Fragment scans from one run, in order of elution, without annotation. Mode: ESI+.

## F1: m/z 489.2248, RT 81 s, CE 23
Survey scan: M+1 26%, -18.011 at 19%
{"MZ": [489.2250, 327.2187, 285.8696, 388.8188, 216.1215, 271.8854], "h": [100, 6, 5, 5, 5, 4]}

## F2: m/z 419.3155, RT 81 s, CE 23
{"MZ": [51.9036, 88.0416, 98.0627, 82.1119, 145.1776, 129.0931], "h": [100, 97, 96, 91, 89, 88]}

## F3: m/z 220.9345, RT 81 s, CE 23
{"MZ": [90.9768, 60.9828, 52.9155], "h": [100, 28, 27]}

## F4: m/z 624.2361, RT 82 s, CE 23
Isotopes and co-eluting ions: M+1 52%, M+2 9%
{"MZ": [547.6214, 228.9674, 285.0863, 240.7854, 104.8822, 380.7211, 101.0105, 103.0118, 249.8477, 465.9519], "h": [100, 88, 84, 81, 81, 76, 76, 75, 74, 74]}

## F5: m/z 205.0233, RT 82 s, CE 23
{"MZ": [205.0231, 88.9781, 123.0182, 74.9258], "h": [100, 21, 12, 11]}

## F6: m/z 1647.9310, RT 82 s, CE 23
{"MZ": [483.0799, 1639.2975, 191.6067, 181.8056, 1395.7863, 261.2893, 483.8679, 176.1504, 193.5613, 264.8730], "h": [100, 91, 90, 89, 87, 86, 86, 84, 80, 79]}

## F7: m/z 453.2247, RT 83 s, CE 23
{"MZ": [453.2253, 228.9686, 197.8540, 253.8790, 257.1194, 107.9754, 70.0540], "h": [100, 26, 24, 23, 22, 19, 18]}

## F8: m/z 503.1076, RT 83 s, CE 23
{"MZ": [299.0619, 415.0363, 202.0893, 149.0450, 281.0512, 314.2032, 244.0219, 435.8022, 457.2473], "h": [100, 88, 50, 41, 34, 33, 33, 33, 30]}

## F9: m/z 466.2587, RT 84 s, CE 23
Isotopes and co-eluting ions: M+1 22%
{"MZ": [109.7830, 252.1100, 95.6090, 191.0620, 321.0261, 108.4152, 63.8161, 74.1988, 58.6278, 102.5171], "h": [100, 95, 95, 91, 87, 87, 86, 81, 78, 78]}

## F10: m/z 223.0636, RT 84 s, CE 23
{"MZ": [223.0640, 202.0894, 186.2329], "h": [100, 34, 16]}

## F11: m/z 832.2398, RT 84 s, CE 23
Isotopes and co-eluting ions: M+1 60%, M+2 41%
{"MZ": [355.0698, 299.0623, 221.0850, 415.0381, 281.0502, 540.5994, 565.2189, 295.1018, 511.8285, 422.7809], "h": [100, 28, 20, 17, 16, 14, 11, 10, 9, 9]}

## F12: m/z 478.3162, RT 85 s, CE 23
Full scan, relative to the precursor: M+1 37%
{"MZ": [202.0660, 202.0895, 473.6161, 169.2678, 134.6849, 85.0156, 82.2040, 56.7012, 53.3492, 56.4989, 122.3699], "h": [100, 91, 46, 45, 44, 43, 42, 40, 40, 38, 37]}

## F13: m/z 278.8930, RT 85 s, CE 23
{"MZ": [228.9635, 161.1476, 244.2561, 201.7743, 54.0388, 195.9779], "h": [100, 89, 89, 86, 84, 83]}

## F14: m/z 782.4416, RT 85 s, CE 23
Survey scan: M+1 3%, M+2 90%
{"MZ": [432.6934, 430.6966, 548.6100, 490.6521, 550.6083, 488.6554, 546.6139, 492.6501, 606.5682, 608.5661, 372.7377, 256.8207, 374.7351, 434.6910, 314.7792, 254.8235, 316.7766, 428.7000], "h": [100, 79, 78, 71, 48, 39, 33, 31, 30, 29, 29, 26, 24, 21, 18, 17, 12, 12]}

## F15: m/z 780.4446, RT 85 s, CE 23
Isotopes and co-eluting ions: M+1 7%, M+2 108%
{"MZ": [430.6966, 546.6146, 488.6552, 548.6111, 432.6931, 490.6526, 428.7002, 606.5684, 372.7382, 314.7802, 254.8239, 256.8203, 370.7408, 604.5724, 374.7356, 486.6577, 312.7829, 664.5277], "h": [100, 68, 68, 62, 56, 54, 43, 30, 27, 21, 21, 18, 17, 16, 12, 12, 12, 10]}

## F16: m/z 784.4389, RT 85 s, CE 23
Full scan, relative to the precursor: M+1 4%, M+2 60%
{"MZ": [432.6934, 490.6523, 434.6906, 550.6080, 548.6108, 430.6970, 374.7353, 608.5657, 372.7380, 256.8208, 552.6041, 258.8175, 314.7795, 610.5609, 488.6548, 316.7770, 606.5688, 376.7329], "h": [100, 65, 63, 57, 46, 40, 38, 33, 24, 23, 21, 19, 18, 17, 16, 13, 11, 10]}

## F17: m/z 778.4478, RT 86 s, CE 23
{"MZ": [430.6965, 546.6138, 488.6552, 428.7011, 486.6608, 604.5723, 544.6167, 370.7408, 254.8235, 372.7385, 662.5305, 312.7838, 314.7800, 256.8215, 602.5749, 196.8655, 426.6783, 348.9381], "h": [100, 88, 74, 69, 42, 38, 37, 34, 32, 31, 20, 17, 16, 15, 12, 12, 6, 6]}

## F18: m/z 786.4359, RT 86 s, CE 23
{"MZ": [434.6902, 432.6937, 550.6069, 552.6044, 610.5645, 490.6536, 436.6880, 374.7358, 548.6112, 376.7323, 256.8215, 608.5681, 316.7771, 258.8189, 430.6974, 372.7384, 314.7793, 612.5612], "h": [100, 66, 57, 48, 38, 30, 28, 24, 23, 21, 20, 18, 18, 15, 15, 14, 14, 13]}

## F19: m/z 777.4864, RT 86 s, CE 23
{"MZ": [488.6566, 430.6973, 546.6118, 428.6989, 486.6581, 604.5746, 254.8242, 228.9707, 240.1102, 96.9425, 167.0323, 206.7926, 199.0373], "h": [100, 98, 75, 60, 60, 47, 47, 36, 31, 30, 29, 29, 28]}

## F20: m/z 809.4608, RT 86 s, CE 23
{"MZ": [490.6517, 457.7137, 432.6950, 608.5671, 459.7134, 374.7343, 488.6550, 372.7386, 517.6727, 256.8215, 780.4457, 550.6081, 782.4369, 548.6129, 430.6969, 575.6293, 434.6907, 633.5894], "h": [100, 49, 48, 45, 43, 43, 43, 41, 38, 35, 33, 29, 29, 28, 28, 27, 25, 22]}

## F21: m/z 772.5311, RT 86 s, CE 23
{"MZ": [228.9697, 654.0630, 476.6939, 436.6861, 221.0839, 752.0485, 185.0833, 226.7732, 273.0789, 155.8622, 80.9675, 485.9247, 152.8684], "h": [100, 92, 83, 83, 80, 78, 78, 75, 75, 72, 70, 69, 68]}

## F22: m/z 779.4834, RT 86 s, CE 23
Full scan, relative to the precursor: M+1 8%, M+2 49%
{"MZ": [430.6951, 488.6548, 548.6108, 372.7384, 546.6150, 432.6933, 490.6540, 428.6997, 254.8242, 202.0893, 606.5687, 604.5712, 312.7844, 664.5225, 256.8209, 500.8231, 87.0526, 160.0715], "h": [100, 76, 55, 50, 50, 49, 47, 39, 38, 34, 28, 28, 21, 21, 20, 17, 16, 15]}

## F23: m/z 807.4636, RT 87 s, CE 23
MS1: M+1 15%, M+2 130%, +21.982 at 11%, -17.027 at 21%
{"MZ": [488.6554, 490.6513, 457.7163, 430.6966, 548.6109, 606.5687, 372.7380, 256.8217, 432.6945, 515.6742, 254.8247, 455.7189, 459.7131, 370.7411, 575.6306, 428.6994, 573.6316, 228.9638], "h": [100, 97, 83, 77, 52, 51, 47, 45, 36, 35, 35, 33, 28, 27, 25, 21, 21, 21]}

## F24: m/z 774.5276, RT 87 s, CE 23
{"MZ": [228.9686, 457.7158, 488.6562, 160.9752, 412.6833, 143.0373, 104.8700, 105.1220], "h": [100, 35, 32, 29, 29, 29, 28, 24]}

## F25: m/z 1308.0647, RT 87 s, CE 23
{"MZ": [782.4406, 780.4438, 784.4376, 958.3133, 786.4346, 778.4456, 956.3160, 960.3091, 666.5266, 1016.2703, 664.5280, 954.3221, 228.9681, 1014.2764, 788.4365, 784.5307, 684.2153], "h": [100, 65, 64, 18, 17, 14, 14, 8, 6, 6, 5, 4, 3, 3, 3, 2, 2]}

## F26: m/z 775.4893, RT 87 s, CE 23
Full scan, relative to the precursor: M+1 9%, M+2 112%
{"MZ": [428.7006, 127.0984, 667.6002, 181.9381, 640.6331, 619.7489, 83.0453, 472.9000, 83.1104], "h": [100, 72, 72, 71, 66, 65, 58, 58, 52]}

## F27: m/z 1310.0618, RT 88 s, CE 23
{"MZ": [784.4377, 782.4411, 786.4342, 780.4432, 960.3108, 958.3127, 956.3201, 228.9648, 778.4473, 788.4320, 666.5251, 1018.2737, 668.5219, 786.5160, 962.3044, 954.3193, 780.5249, 1016.2739], "h": [100, 96, 51, 47, 19, 19, 9, 8, 8, 7, 6, 5, 5, 4, 4, 4, 4, 3]}

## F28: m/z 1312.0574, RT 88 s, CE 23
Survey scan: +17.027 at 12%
{"MZ": [784.4375, 786.4344, 782.4413, 780.4441, 788.4301, 960.3099, 958.3143, 962.3065, 1018.2703, 778.4459, 666.5220, 668.5233, 202.0895, 1020.2726, 228.9720, 790.4335, 1016.2637, 964.3082], "h": [100, 73, 66, 26, 22, 20, 11, 11, 9, 8, 7, 5, 5, 5, 4, 4, 4, 4]}

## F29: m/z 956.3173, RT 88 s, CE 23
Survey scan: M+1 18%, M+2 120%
{"MZ": [664.5273, 548.6125, 546.6138, 782.4412, 606.5679, 666.5245, 430.6979, 550.6075, 432.6946, 608.5671, 490.6523, 604.5682, 780.4470, 662.5290, 488.6576, 372.7377, 724.4864, 256.8213], "h": [100, 98, 61, 55, 52, 47, 44, 41, 37, 35, 34, 33, 31, 29, 29, 24, 21, 19]}

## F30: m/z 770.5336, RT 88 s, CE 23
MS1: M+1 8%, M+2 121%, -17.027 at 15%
{"MZ": [202.0894, 144.1223, 158.1750, 127.1250], "h": [100, 58, 53, 46]}

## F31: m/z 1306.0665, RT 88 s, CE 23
{"MZ": [780.4432, 782.4407, 778.4478, 784.4379, 956.3164, 958.3139, 954.3197, 1014.2764, 664.5272, 666.5248, 228.9624, 776.4506, 202.0894, 1016.2662, 786.4377, 809.4564, 732.9887, 548.6104], "h": [100, 100, 39, 34, 19, 13, 8, 7, 5, 4, 4, 3, 3, 3, 3, 3, 2, 2]}

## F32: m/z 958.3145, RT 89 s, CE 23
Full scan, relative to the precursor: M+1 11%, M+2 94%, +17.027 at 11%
{"MZ": [548.6106, 666.5224, 550.6057, 664.5259, 608.5659, 490.6517, 432.6934, 782.4399, 606.5682, 430.6961, 668.5190, 546.6144, 488.6557, 784.4378, 256.8206, 726.4744, 724.4839, 374.7354], "h": [100, 100, 80, 77, 53, 43, 42, 38, 37, 35, 34, 33, 29, 27, 21, 21, 21, 20]}

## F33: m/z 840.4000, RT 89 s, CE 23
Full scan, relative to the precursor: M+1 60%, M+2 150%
{"MZ": [782.4426, 780.4458, 784.4387, 548.6105, 196.8658, 256.8201, 432.6921, 582.2245, 766.6948, 702.3998, 430.6996, 88.0141, 102.0735, 448.7575, 103.1355], "h": [100, 76, 64, 59, 36, 33, 31, 30, 29, 27, 27, 26, 26, 26, 26]}

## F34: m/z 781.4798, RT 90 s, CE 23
{"MZ": [430.6958, 490.6523, 548.6089, 432.6932, 488.6543, 606.5696, 546.6102, 372.7383, 434.6899, 550.6086, 202.0892, 256.8207, 314.7791, 374.7364, 608.5663, 428.7004, 82.9450, 666.5301], "h": [100, 94, 90, 86, 49, 49, 41, 39, 30, 30, 29, 26, 26, 23, 23, 22, 18, 17]}

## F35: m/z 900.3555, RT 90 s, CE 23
{"MZ": [432.6939, 548.6111, 550.6102, 608.5668, 228.9590, 228.9724, 782.4362, 430.6990, 666.5234, 490.6516, 494.6519, 416.2595], "h": [100, 95, 83, 73, 71, 68, 60, 48, 43, 41, 37, 35]}

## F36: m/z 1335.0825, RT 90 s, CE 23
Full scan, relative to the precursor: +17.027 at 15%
{"MZ": [782.4404, 784.4366, 780.4442, 809.4556, 958.3143, 786.4373, 228.9664, 811.4622, 807.4603, 960.3117, 778.4428, 202.0895, 956.3167, 988.2993], "h": [100, 85, 57, 24, 19, 18, 13, 12, 11, 11, 9, 9, 8, 5]}

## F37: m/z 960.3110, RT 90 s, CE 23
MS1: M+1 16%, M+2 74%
{"MZ": [668.5199, 666.5250, 550.6089, 784.4417, 548.6119, 610.5642, 490.6526, 552.6071, 608.5634, 432.6930, 664.5270, 228.9625, 670.5206, 434.6921, 786.4368, 202.0894, 606.5693, 782.4438], "h": [100, 95, 87, 54, 52, 45, 40, 39, 37, 37, 35, 35, 34, 33, 32, 29, 25, 23]}

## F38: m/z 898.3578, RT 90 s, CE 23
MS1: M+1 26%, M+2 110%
{"MZ": [548.6115, 546.6136, 782.4423, 490.6537, 202.0893, 780.4401, 432.6965, 608.5688, 121.8851, 550.6069, 420.6502, 551.2368, 521.1860, 677.8077, 258.8176, 502.8965, 107.9674, 346.2305], "h": [100, 80, 56, 53, 52, 49, 45, 43, 34, 33, 31, 31, 31, 30, 29, 29, 29, 28]}

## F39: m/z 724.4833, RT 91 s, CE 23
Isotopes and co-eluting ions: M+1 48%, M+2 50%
{"MZ": [256.8206, 372.7380, 374.7348, 432.6948, 490.6530, 434.6922, 254.8237, 430.6941, 258.8175, 370.7436, 314.7779, 719.3417, 362.2945, 145.0790], "h": [100, 65, 64, 45, 39, 31, 28, 25, 21, 17, 14, 13, 12, 12]}

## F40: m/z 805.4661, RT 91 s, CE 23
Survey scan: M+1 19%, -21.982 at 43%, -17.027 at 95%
{"MZ": [488.6565, 430.6955, 428.6997, 486.6580, 573.6323, 370.7412, 515.6761, 457.7166, 455.7180, 546.6122, 372.7391, 604.5737, 228.9642, 254.8236, 202.0893, 544.6180, 397.7615, 513.6743], "h": [100, 63, 52, 48, 46, 45, 45, 39, 39, 37, 36, 35, 33, 32, 26, 24, 24, 23]}

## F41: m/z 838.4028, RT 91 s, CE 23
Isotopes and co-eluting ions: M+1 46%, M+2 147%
{"MZ": [782.4413, 202.0893, 519.6682, 256.8209, 780.4495, 430.6969, 228.9615, 778.4468, 254.8248, 434.6921, 228.9735, 548.6127, 395.9034, 758.3721, 752.0823, 196.8658, 152.1052, 313.3352], "h": [100, 94, 85, 85, 78, 73, 72, 66, 60, 52, 52, 48, 47, 47, 46, 43, 42, 42]}

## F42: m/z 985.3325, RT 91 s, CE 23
{"MZ": [550.6088, 666.5274, 608.5686, 606.5690, 784.4451, 432.6949, 548.6095, 782.4422, 726.4764, 610.5626, 668.5210, 552.6034, 490.6512, 664.5305, 221.8383, 430.6964, 182.9419, 660.0491], "h": [100, 96, 77, 69, 60, 54, 53, 52, 45, 41, 40, 39, 37, 36, 34, 33, 30, 29]}

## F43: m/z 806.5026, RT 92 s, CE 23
{"MZ": [228.9669, 202.0894, 454.4410, 646.7881, 286.7150, 241.7539, 617.8944, 328.9000, 117.9590], "h": [100, 60, 37, 36, 32, 31, 30, 30, 29]}

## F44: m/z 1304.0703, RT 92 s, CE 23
{"MZ": [780.4438, 778.4471, 782.4402, 784.4410, 956.3231, 954.3199, 776.4477, 1012.2814, 786.4321, 809.4626, 952.3226, 228.9697, 958.3114, 662.5335, 194.0132, 351.9604, 1106.9683, 861.7894], "h": [100, 69, 56, 21, 19, 13, 10, 8, 7, 6, 5, 5, 5, 4, 3, 3, 3, 3]}

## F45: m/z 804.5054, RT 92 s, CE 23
{"MZ": [228.9648, 202.0893, 559.1896, 739.8550, 434.6938, 385.4339, 798.4487, 144.1393, 612.1144, 544.9035, 354.9320, 179.7964], "h": [100, 78, 43, 42, 40, 39, 38, 37, 37, 36, 34, 32]}

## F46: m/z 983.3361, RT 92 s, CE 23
{"MZ": [548.6107, 664.5270, 666.5231, 430.6971, 546.6115, 608.5663, 662.5325, 724.4819, 606.5687, 782.4332, 633.5905, 550.6081, 372.7356, 983.3482, 943.7833, 624.2989, 552.4189, 938.0843], "h": [100, 67, 53, 51, 41, 38, 37, 35, 34, 34, 33, 23, 23, 22, 21, 20, 19, 18]}

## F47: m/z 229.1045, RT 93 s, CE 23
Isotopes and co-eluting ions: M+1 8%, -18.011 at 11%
{"MZ": [229.1048, 167.9250, 134.1375, 157.0501, 145.8913, 173.9251], "h": [100, 1, 1, 1, 1, 1]}

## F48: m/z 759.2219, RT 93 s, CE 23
{"MZ": [299.0611, 504.1084, 429.0881, 430.0897, 300.0634, 281.0510, 503.1074, 356.0704, 415.0371, 359.0283, 355.0696, 149.0445, 221.0838, 416.0373, 228.9702, 282.0514, 341.0172, 342.0172], "h": [100, 67, 50, 49, 43, 39, 35, 33, 31, 29, 27, 24, 22, 22, 20, 20, 18, 15]}

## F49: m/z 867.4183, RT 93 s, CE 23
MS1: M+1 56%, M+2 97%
{"MZ": [107.9669, 782.4396, 154.1916, 608.0092, 166.9341, 421.4549, 595.4638, 413.3805, 93.1224, 221.1681, 126.0883], "h": [100, 85, 77, 77, 76, 75, 71, 71, 68, 66, 64]}

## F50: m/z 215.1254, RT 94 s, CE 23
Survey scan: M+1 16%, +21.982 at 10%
{"MZ": [215.1255, 70.8793, 86.9204, 121.1247], "h": [100, 1, 1, 1]}

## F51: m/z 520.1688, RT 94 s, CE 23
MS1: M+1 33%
{"MZ": [520.1678, 228.9669, 503.3032, 182.1921, 467.8102], "h": [100, 2, 2, 1, 1]}

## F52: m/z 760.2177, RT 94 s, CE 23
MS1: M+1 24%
{"MZ": [202.0775, 299.0613, 431.0875, 505.1076, 301.0599, 228.9697, 357.0656, 281.0502, 355.0691, 359.0269, 429.0889, 300.0614, 417.0351, 221.0842, 360.0289, 282.0504, 503.1081, 203.0815], "h": [100, 59, 43, 40, 39, 34, 29, 27, 26, 26, 23, 23, 21, 21, 17, 17, 17, 15]}

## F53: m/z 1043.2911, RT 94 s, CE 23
{"MZ": [202.0777, 664.5294, 782.4384, 666.5252, 608.5676, 548.6089, 606.5667, 724.4809, 691.5456, 780.4445, 550.6064, 668.5228, 750.7374, 784.4318, 432.6929, 914.4669, 575.6272, 182.8816], "h": [100, 53, 41, 32, 28, 26, 26, 24, 23, 22, 21, 21, 19, 19, 19, 17, 17, 16]}

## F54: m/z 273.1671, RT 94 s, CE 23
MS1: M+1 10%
{"MZ": [273.1674, 273.1304], "h": [100, 4]}

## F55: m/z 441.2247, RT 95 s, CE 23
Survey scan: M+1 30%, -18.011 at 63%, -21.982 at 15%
{"MZ": [441.2244, 393.9351, 212.2466, 347.3022], "h": [100, 2, 2, 2]}

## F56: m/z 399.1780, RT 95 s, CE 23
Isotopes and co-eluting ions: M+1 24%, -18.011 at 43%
{"MZ": [399.1776, 133.1244, 393.4756, 79.0505, 366.9639, 324.7245], "h": [100, 2, 2, 2, 2, 2]}

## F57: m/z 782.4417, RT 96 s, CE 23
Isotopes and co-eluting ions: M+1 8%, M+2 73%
{"MZ": [432.6934, 490.6517, 430.6964, 548.6118, 550.6078, 488.6552, 546.6140, 374.7347, 372.7380, 434.6899, 606.5689, 608.5661, 256.8207, 314.7790, 254.8243, 666.5253, 428.6990, 258.8183], "h": [100, 77, 68, 66, 43, 34, 26, 26, 25, 25, 24, 23, 22, 17, 13, 13, 10, 9]}

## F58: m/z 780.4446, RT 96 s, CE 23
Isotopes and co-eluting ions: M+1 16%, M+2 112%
{"MZ": [430.6966, 488.6548, 546.6131, 490.6513, 548.6102, 432.6937, 428.6989, 372.7373, 606.5699, 256.8209, 314.7802, 604.5713, 254.8244, 312.7816, 370.7396, 486.6589, 664.5265, 374.7372], "h": [100, 63, 58, 57, 56, 48, 38, 28, 27, 24, 20, 19, 18, 16, 16, 14, 8, 7]}

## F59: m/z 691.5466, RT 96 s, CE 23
{"MZ": [256.8207, 430.6965, 372.7404, 552.1859, 303.2284, 627.7604, 257.0633, 287.1322, 600.2531, 437.3800, 141.8705, 72.9258], "h": [100, 82, 69, 61, 60, 58, 57, 55, 55, 55, 54, 51]}

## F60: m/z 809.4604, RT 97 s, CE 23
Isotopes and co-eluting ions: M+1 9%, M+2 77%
{"MZ": [490.6513, 432.6937, 372.7390, 459.7127, 488.6552, 430.6973, 608.5656, 575.6292, 550.6085, 256.8215, 374.7351, 548.6103, 457.7169, 606.5695, 517.6729, 228.9636, 633.5906, 399.7567], "h": [100, 65, 51, 50, 48, 47, 47, 43, 42, 42, 40, 39, 35, 33, 30, 27, 25, 21]}

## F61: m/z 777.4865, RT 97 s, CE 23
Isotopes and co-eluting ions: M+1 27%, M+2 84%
{"MZ": [546.6136, 428.7003, 430.6964, 488.6555, 228.9605, 372.7375, 228.9721, 370.7370, 595.0363, 322.3271, 315.9726, 123.1012, 90.0213], "h": [100, 100, 86, 74, 49, 47, 40, 40, 36, 34, 32, 31, 31]}

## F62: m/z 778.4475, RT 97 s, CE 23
{"MZ": [430.6964, 546.6142, 428.6999, 488.6549, 544.6156, 254.8239, 486.6595, 372.7389, 370.7406, 604.5724, 312.7832, 256.8216, 228.9696, 546.6655, 196.8651, 314.7795, 602.5727, 484.2484], "h": [100, 81, 76, 72, 43, 34, 33, 27, 27, 23, 19, 17, 11, 10, 10, 8, 8, 7]}

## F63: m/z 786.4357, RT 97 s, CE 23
{"MZ": [434.6898, 432.6939, 550.6083, 552.6039, 436.6860, 490.6514, 374.7348, 610.5630, 608.5656, 258.8185, 430.6963, 316.7765, 256.8208, 548.6123, 376.7313, 198.8623, 372.7376, 724.7306], "h": [100, 96, 67, 65, 50, 47, 41, 35, 30, 27, 27, 26, 24, 24, 22, 12, 11, 10]}

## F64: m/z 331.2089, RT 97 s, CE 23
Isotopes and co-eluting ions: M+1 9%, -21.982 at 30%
{"MZ": [331.2090, 253.1306], "h": [100, 2]}

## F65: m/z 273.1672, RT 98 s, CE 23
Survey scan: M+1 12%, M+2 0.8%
{"MZ": [273.1668, 228.9713, 194.0999, 83.0462, 84.0032, 68.0814, 54.9945], "h": [100, 33, 31, 28, 28, 26, 26]}

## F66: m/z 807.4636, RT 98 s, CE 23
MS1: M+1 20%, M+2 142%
{"MZ": [488.6559, 490.6522, 457.7162, 372.7386, 430.6951, 548.6110, 515.6749, 546.6132, 573.6343, 606.5704, 432.6940, 256.8216, 254.8239, 459.7142, 486.6581, 399.7580, 575.6313, 374.7343], "h": [100, 97, 84, 68, 66, 48, 47, 46, 44, 44, 43, 40, 31, 28, 28, 28, 26, 26]}

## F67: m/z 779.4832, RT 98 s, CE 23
{"MZ": [430.6967, 488.6547, 432.6953, 546.6163, 548.6093, 372.7383, 490.6539, 256.8217, 423.0517, 495.9882, 236.8958, 107.0931], "h": [100, 78, 75, 67, 52, 41, 35, 34, 31, 24, 23, 23]}

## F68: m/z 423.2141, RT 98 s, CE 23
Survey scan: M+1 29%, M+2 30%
{"MZ": [423.2141, 85.0434, 344.2718, 51.0015, 187.9319], "h": [100, 2, 2, 2, 2]}

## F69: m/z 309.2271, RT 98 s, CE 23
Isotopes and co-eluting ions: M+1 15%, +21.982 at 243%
{"MZ": [174.0584, 263.1216, 177.1022, 128.0529, 136.0754, 239.9598, 65.9141, 177.8497, 187.8996], "h": [100, 20, 18, 15, 10, 7, 7, 7, 6]}

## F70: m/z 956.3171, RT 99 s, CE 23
{"MZ": [548.6111, 664.5267, 666.5239, 546.6138, 606.5678, 782.4412, 202.0894, 490.6534, 608.5648, 488.6543, 662.5320, 550.6080, 430.6957, 604.5720, 486.6575, 722.4856, 626.6268, 180.1009], "h": [100, 87, 67, 62, 56, 55, 41, 36, 35, 31, 31, 30, 29, 28, 25, 25, 22, 22]}

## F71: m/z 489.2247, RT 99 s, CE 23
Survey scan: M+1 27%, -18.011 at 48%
{"MZ": [489.2241, 256.8200, 254.8238, 196.8660, 116.0885, 147.8804, 64.9906, 212.0631, 306.2282, 193.8153, 130.1027, 370.1834, 208.1077, 126.0926], "h": [100, 7, 5, 3, 3, 2, 2, 2, 2, 2, 2, 2, 2, 2]}

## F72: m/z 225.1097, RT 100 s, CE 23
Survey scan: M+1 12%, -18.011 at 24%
{"MZ": [225.1097, 128.1490], "h": [100, 3]}

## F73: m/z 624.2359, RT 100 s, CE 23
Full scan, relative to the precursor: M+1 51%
{"MZ": [513.1179, 76.9750, 186.9334, 137.9535, 228.9661, 617.5446, 271.2623], "h": [100, 100, 99, 96, 94, 93, 85]}

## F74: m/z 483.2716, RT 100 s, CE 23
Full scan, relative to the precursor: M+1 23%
{"MZ": [483.2711, 228.9667, 224.9446, 241.8709, 114.0566, 459.9658], "h": [100, 11, 3, 3, 3, 3]}

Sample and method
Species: Homo sapiens
MS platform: Thermo Orbitrap Exploris 240
Study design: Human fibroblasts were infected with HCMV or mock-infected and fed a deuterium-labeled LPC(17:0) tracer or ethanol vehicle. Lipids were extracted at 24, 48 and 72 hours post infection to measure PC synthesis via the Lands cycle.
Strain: HFF-hTERT fibroblasts
Time: 72 hours post infection
Treatment: HCMV infection (TB40/E-GFP)
Material: cultured fibroblast cells
Study: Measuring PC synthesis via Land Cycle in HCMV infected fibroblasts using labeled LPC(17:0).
